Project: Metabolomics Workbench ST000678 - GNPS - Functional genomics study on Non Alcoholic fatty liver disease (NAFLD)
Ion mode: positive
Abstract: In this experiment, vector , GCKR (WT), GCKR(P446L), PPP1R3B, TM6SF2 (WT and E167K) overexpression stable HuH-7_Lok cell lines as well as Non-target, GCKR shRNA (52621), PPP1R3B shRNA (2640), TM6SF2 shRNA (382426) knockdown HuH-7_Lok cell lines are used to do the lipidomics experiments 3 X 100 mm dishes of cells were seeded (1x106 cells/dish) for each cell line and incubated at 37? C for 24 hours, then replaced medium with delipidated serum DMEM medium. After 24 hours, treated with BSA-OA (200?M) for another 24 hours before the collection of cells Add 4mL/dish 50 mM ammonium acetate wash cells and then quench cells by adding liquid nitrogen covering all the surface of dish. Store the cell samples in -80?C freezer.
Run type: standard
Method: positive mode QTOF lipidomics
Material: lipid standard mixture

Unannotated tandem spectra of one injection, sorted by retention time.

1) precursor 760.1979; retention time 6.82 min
 mass/charge        I [%]
     760.200          100
     371.101           35
     355.067           24
     429.089            7
     281.048            7
     445.121            5
     223.062            4
     266.997            4
     341.020            2
     297.084            2
     207.033            2
     447.097            1

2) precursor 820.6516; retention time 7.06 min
 mass/charge        I [%]
     762.599          100
     820.654           21
     184.073           10

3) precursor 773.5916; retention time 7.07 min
 mass/charge        I [%]
     762.598          100
     773.587           18
     184.072           12
     725.506           12
     601.515            7
     579.536            3
     492.344            3

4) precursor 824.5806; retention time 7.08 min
 mass/charge        I [%]
     824.569          100
     766.615           61
     532.332           14
     765.624           12
     785.602            7
     532.355            6
     554.318            6
     802.559            5
     451.230            5
     726.514            4
     184.072            4
     784.586            4
     764.571            3
     451.203            3
     473.269            3
     186.081            3
     593.291            3
     787.614            2

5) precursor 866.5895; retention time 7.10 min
 mass/charge        I [%]
     866.581          100
     784.577           82
     725.508           10
     601.514            3
     579.538            2

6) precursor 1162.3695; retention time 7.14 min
 mass/charge        I [%]
    1162.366          100
     574.516           16
     610.592           10
    1126.021            5
     610.562            4
     781.566            4
     611.595            3
    1070.810            2
     572.669            1
     781.610            1
     574.557            1
     646.433            1

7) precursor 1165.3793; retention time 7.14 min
 mass/charge        I [%]
     784.583          100
    1165.374           80
     725.501            8
     725.537            6
     785.591            5

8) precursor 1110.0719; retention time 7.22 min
 mass/charge        I [%]
     742.537          100
    1110.082           97
     558.541           55
     579.530            7
     557.542            5
     699.494            4
     586.200            4
     899.523            3

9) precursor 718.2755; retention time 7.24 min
 mass/charge        I [%]
     579.533          100
     579.511           21
     701.418           17
     701.445           17
     580.556            5
     387.005            4

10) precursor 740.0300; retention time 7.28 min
 mass/charge        I [%]
     740.025          100
     579.529           27
     580.540           18
     586.220           12
     580.520            4
     737.666            1
     604.892            1
     445.191            1

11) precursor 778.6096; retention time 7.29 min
 mass/charge        I [%]
     778.606          100
     579.533           41
     720.551           25
     761.661            1
     743.638            1
     743.593            1

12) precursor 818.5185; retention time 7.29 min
 mass/charge        I [%]
     758.499          100
     818.515           43
     715.455           14
     488.254            2
     445.215            2

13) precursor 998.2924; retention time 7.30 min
 mass/charge        I [%]
     998.283          100
     371.097           14
     355.070           12
     429.090           10
     963.244            8
     445.121            7
     503.110            6
     281.050            4
     341.014            3
     266.999            2
     223.060            1
     519.122            1
     725.165            1
     725.149            1
     297.083            1
     577.141            1
     995.103            1
     341.040            1

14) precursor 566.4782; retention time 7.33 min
 mass/charge        I [%]
     465.398          100
     566.471           62
     549.450           44
     195.105           23
     505.471           16
     278.282            7
     167.105            6
     549.421            5
     195.090            3
     264.283            2

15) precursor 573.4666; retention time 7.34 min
 mass/charge        I [%]
      59.062          100
     538.442           28
     384.317           16
     488.369            9

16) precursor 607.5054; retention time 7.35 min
 mass/charge        I [%]
     607.499          100
      59.062           12
     590.462            6
     529.910            3

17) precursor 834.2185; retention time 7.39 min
 mass/charge        I [%]
     834.218          100
     371.097           22
     355.068           17
     429.086            9
     281.050            7
     445.117            7
     341.015            5
     297.078            3
     266.991            2
     774.392            2
     223.062            2
     445.139            2
     447.101            2
     774.199            1
     207.028            1
     355.092            1

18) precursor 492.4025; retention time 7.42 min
 mass/charge        I [%]
     102.128          100
     492.402           72
     149.023            5

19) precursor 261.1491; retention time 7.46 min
 mass/charge        I [%]
      98.974          100
     141.008           59
     261.147           49
      99.979           45
     158.995           43
     160.040           24
     159.028           24
     139.998           23
     160.004           18
     201.061           15

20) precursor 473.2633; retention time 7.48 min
 mass/charge        I [%]
     473.267          100
     413.266           35
      59.064           11
     412.949            4
     414.265            2

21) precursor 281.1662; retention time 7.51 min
 mass/charge        I [%]
     151.029          100
     150.027           82
     149.023           65
     281.166           47
     207.093           29
     206.089           15
     121.026            6
     122.031            3
     205.087            2

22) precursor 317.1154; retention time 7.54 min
 mass/charge        I [%]
     317.119          100
     256.970           24
     254.988           10
     128.948            2

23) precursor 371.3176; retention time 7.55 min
 mass/charge        I [%]
      59.064          100
     268.970           55
     129.055           47
     266.989           30
     101.058           12
     202.956            9

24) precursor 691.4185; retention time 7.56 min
 mass/charge        I [%]
     413.266          100
     301.142           29
     691.421           22
     551.326            4
     607.391            3
     301.166            3

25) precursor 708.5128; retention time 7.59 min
 mass/charge        I [%]
     708.510          100
     663.453           57
     607.390           26
     551.327           16
     495.264           13
     439.205            3

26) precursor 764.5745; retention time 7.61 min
 mass/charge        I [%]
     764.571          100
     579.533           25
     102.128           18
     663.452           11
     607.392            3
     551.327            2
     495.266            1
     762.136            1
     101.108            1

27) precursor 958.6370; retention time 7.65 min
 mass/charge        I [%]
     663.449          100
     680.479           20
     607.391           13
     551.331            5

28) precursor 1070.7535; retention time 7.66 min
 mass/charge        I [%]
     663.449          100
     680.478           29
    1070.751           15
     607.388            9
     551.327            3
     495.267            2

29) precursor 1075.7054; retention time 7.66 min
 mass/charge        I [%]
    1075.706          100
     685.434           97
     413.265           15
    1040.279            4
     371.103            3
     355.072            2
    1041.256            2

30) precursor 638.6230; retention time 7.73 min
 mass/charge        I [%]
     638.615          100
      59.061            8
     565.570            4

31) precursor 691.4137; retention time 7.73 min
 mass/charge        I [%]
     413.264          100
     691.416           35
     301.140           31

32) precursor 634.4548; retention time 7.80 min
 mass/charge        I [%]
     634.451          100
     617.436           15
     133.085            2
     247.205            2
     291.237            2
     209.112            2
      89.060            1
     147.083            1

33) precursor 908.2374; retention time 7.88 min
 mass/charge        I [%]
     908.240          100
     371.102           16
     355.070           15
     445.117           12
     429.088            8
     281.052            5
     341.018            5
     503.111            2
     519.136            2
     266.999            2
     297.082            1
     223.069            1
     848.417            1
     813.351            1
     864.451            1
     905.342            1
     521.112            1
     207.031            1

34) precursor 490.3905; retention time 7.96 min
 mass/charge        I [%]
     490.392          100
     100.112           65
     199.141           12
     207.105            9
     149.026            3

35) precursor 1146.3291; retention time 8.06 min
 mass/charge        I [%]
    1146.326          100
     355.069           12
    1111.289           11
     371.100           11
     429.087           10
     445.116            9
     503.108            3
     341.018            3
     281.051            3
     519.139            1
     266.996            1
     577.127            1
    1095.261            1
     221.084            1
     651.144            1
     415.032            1
     297.081            1

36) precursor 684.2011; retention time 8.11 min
 mass/charge        I [%]
     684.202          100
     429.089           22
     341.017           12
     355.069            8
     221.084            3
     281.051            2
     207.031            2
     400.986            2
     267.000            1
     147.065            1
     295.100            1
     489.053            1
     445.116            1
     324.987            1
     415.039            1
     475.003            1

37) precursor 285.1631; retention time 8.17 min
 mass/charge        I [%]
     181.014          100
     155.030           56
     226.998           51
     142.085           44
     229.101           38
     225.108           29
     267.106           25
     243.135           24
     201.118           19
     268.164           19
     165.001           15
     226.981           12
     202.969           11
     173.044           10
     165.011           10
     183.951            5

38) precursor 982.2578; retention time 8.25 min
 mass/charge        I [%]
     982.261          100
     355.071           13
     371.099           13
     445.121           10
     429.090            5
     341.017            4
     281.052            3
     519.138            2
     266.999            2
     503.108            1
     297.085            1
     223.061            1
     595.145            1

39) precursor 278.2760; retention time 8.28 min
 mass/charge        I [%]
     149.022          100
     158.012           61
     205.083           52
      98.976           49
     260.168           27
     218.069           23
     121.029            9
     243.122            7
      88.114            6
      89.057            4
      54.988            3
     107.067            2

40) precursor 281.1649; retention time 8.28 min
 mass/charge        I [%]
     151.029          100
     150.026           85
     149.023           61
     281.164           33
     207.092           25
     206.085           12
     205.084            7
     122.028            5

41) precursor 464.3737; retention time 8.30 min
 mass/charge        I [%]
      74.097          100
     464.378           72
      88.112            5

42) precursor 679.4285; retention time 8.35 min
 mass/charge        I [%]
     679.431          100
     511.241           77
     567.305           38
     623.365           37
     455.181           10
     399.116            3
     662.453            2
     663.456            2
     581.541            2

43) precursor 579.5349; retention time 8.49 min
 mass/charge        I [%]
     301.139          100
     579.533           70

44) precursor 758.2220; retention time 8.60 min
 mass/charge        I [%]
     758.222          100
     281.051           11
     503.107           10
     429.089            7
     341.018            5
     355.070            4
     415.038            3
     221.084            2
     147.065            1
     207.032            1
     326.970            1
     295.105            1
     266.998            1

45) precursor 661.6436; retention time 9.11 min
 mass/charge        I [%]
     626.610          100
     661.651           18
     360.351            8
     346.334            5
     301.141            3

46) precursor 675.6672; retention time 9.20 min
 mass/charge        I [%]
     640.627          100
     360.352           26
     675.665           14
     658.636            4

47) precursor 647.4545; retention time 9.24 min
 mass/charge        I [%]
     647.453          100
     640.619           16
     640.653            5
     441.285            2
     235.056            2

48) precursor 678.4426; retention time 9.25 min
 mass/charge        I [%]
     643.637          100
     642.633           15
     641.630            7
     362.360            7
     361.354            6
     363.360            4
     661.645            3
     360.351            2

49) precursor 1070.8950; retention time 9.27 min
 mass/charge        I [%]
    1070.889          100
     680.617           91
     413.265           81
     663.445            2

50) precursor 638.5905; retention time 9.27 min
 mass/charge        I [%]
     283.273          100

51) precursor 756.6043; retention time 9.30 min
 mass/charge        I [%]
     756.605          100
     696.584           22
     337.241           12
     397.293            2
     416.308            1
     636.530            1
     754.179            1

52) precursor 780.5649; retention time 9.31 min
 mass/charge        I [%]
     745.621          100
     780.573           93
     640.629           28
     727.626           11
     733.565            9
     680.645            8
     744.495            7
     474.324            7
     763.625            5
     744.446            5
     679.620            5
     679.600            5
     118.124            4
     223.046            4
     579.528            4
     763.651            3
     475.322            3
     473.335            3

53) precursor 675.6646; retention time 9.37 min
 mass/charge        I [%]
     640.628          100
     360.351           14
     675.662           13
     658.638            2

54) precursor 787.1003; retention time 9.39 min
 mass/charge        I [%]
     787.110          100
     483.650           21
     611.868           15
     484.656           15
     680.612            8
     612.904            7
     610.880            6
     485.658            6
     610.851            3
     766.971            3
     724.911            3
     484.698            2
     611.844            2
     726.811            2
     485.675            1
     207.994            1
     726.870            1
     611.922            1

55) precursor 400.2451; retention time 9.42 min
 mass/charge        I [%]
      88.113          100
     400.240           38
     365.337           13
     238.957           10
     318.111            8
     340.066            7
     311.297            6
     344.028            6
     340.024            6
     279.941            5
     383.185            5
     383.370            5
     341.091            4
     339.947            4
     339.977            4
     297.946            4
     280.926            4
     102.129            4

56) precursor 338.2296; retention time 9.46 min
 mass/charge        I [%]
      59.063          100
      60.082           28
     321.316           16
     279.160           15
     149.024           14
      60.064           14
     205.097            5
     205.080            4
     296.903            4
     293.198            4
     278.948            4
     256.279            4
     320.200            3
     158.905            3
     280.108            3
     236.027            3
     211.101            2
     115.050            2

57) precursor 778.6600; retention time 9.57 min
 mass/charge        I [%]
     743.618          100
     778.657           97
     473.328           23
     221.047           15
     725.606           10
     761.622            9
     713.572            4
     461.299            4
     237.042            3
     193.014            3
     760.645            3
     731.570            3
     489.317            3
     461.279            2

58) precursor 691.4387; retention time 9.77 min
 mass/charge        I [%]
     413.266          100
     301.141           28

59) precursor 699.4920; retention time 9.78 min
 mass/charge        I [%]
     699.494          100
     601.516           23
     579.535           17
     447.249            1

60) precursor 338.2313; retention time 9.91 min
 mass/charge        I [%]
      59.062          100
      60.083           30
      60.065           14
     149.021            7
     279.160            5
     321.318            5
     205.088            4
     296.199            4
      88.114            3
     256.262            3
     280.094            2
      83.087            2

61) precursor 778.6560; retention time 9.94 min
 mass/charge        I [%]
     743.621          100
     778.661           84
     473.329           27
     221.048           16
     761.640           13
     725.621           10
     713.571            4
     461.295            4
     237.047            4
     731.573            3
     760.642            3
     193.016            3
     579.536            3
     489.321            2

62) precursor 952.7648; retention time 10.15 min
 mass/charge        I [%]
     952.761          100
     371.101           22
     355.068           19
     845.544           16
     429.089           10
     445.121            9
     281.050            8
     341.016            7
     905.633            7
     621.292            7
     372.100            6
     356.068            5
     875.580            5
     446.116            4
     430.090            4
     266.999            4
     503.103            3
     297.080            3

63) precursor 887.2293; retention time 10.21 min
 mass/charge        I [%]
     582.839          100
     614.891           62
     581.832           58
     613.891           26
     583.843            6
     580.827            3
     615.898            3
     612.887            2

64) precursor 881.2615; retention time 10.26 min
 mass/charge        I [%]
     881.263          100
     576.802           11
     578.813           11
     577.810           11
     579.820            8
     609.864            6
     608.855            6
     610.874            5
     580.833            4
     611.875            3
     581.837            2
     612.883            2
     613.900            1

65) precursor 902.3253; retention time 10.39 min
 mass/charge        I [%]
     902.322          100
     597.862           41
     613.892           22
     598.865            4
     614.894            3
     596.856            3
     612.884            1

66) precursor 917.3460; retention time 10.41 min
 mass/charge        I [%]
     917.344          100
     612.884           88
     613.890           69
     611.879           23
     614.896           17
     914.414            4
     610.928            2

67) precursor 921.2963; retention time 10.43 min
 mass/charge        I [%]
     921.305          100
     615.897           21
     616.900           19
     614.894           13
     613.890            4
     918.368            1
     633.860            1
     632.854            1
     617.904            1
     612.885            1
     611.877            1

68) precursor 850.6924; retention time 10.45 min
 mass/charge        I [%]
     815.667          100
     850.692           96
     799.634           46
     547.344           29
     551.507           22
     295.065           20
     817.635           17
     785.613           13
     577.499           12
     815.616           11
     799.659            9
     577.538            8
     833.700            7
     533.320            6
     309.085            6
     833.636            6
     576.526            5
     815.634            4

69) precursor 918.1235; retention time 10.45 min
 mass/charge        I [%]
     613.889          100
     612.883           40
     614.896           38
     611.895            6
     615.892            5
     915.412            4
     615.517            3

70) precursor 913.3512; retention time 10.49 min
 mass/charge        I [%]
     609.866          100
     610.873           86
     608.859           85
     611.878           58
     612.884           35
     613.890           15
     607.855            9

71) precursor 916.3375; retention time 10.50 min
 mass/charge        I [%]
     916.338          100
     611.879           46
     612.885           43
     613.891           18
     610.872            5
     614.892            2

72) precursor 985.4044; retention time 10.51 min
 mass/charge        I [%]
     985.413          100
      88.112            5
     925.299            3
     925.523            2
     949.251            2

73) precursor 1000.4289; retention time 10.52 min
 mass/charge        I [%]
    1000.427          100
     918.287           21
     919.632           16
     613.893            9
     614.873            8
     102.129            7
     593.261            4
     893.684            4
     919.575            3
     100.115            3
     965.709            1
     918.247            1
     102.094            1

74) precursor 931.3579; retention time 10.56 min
 mass/charge        I [%]
     931.358          100
     626.902           15
     627.907           14
     628.914            8
     611.878            7
     610.872            5
     612.884            4
     629.917            3
     613.889            2
     625.899            2
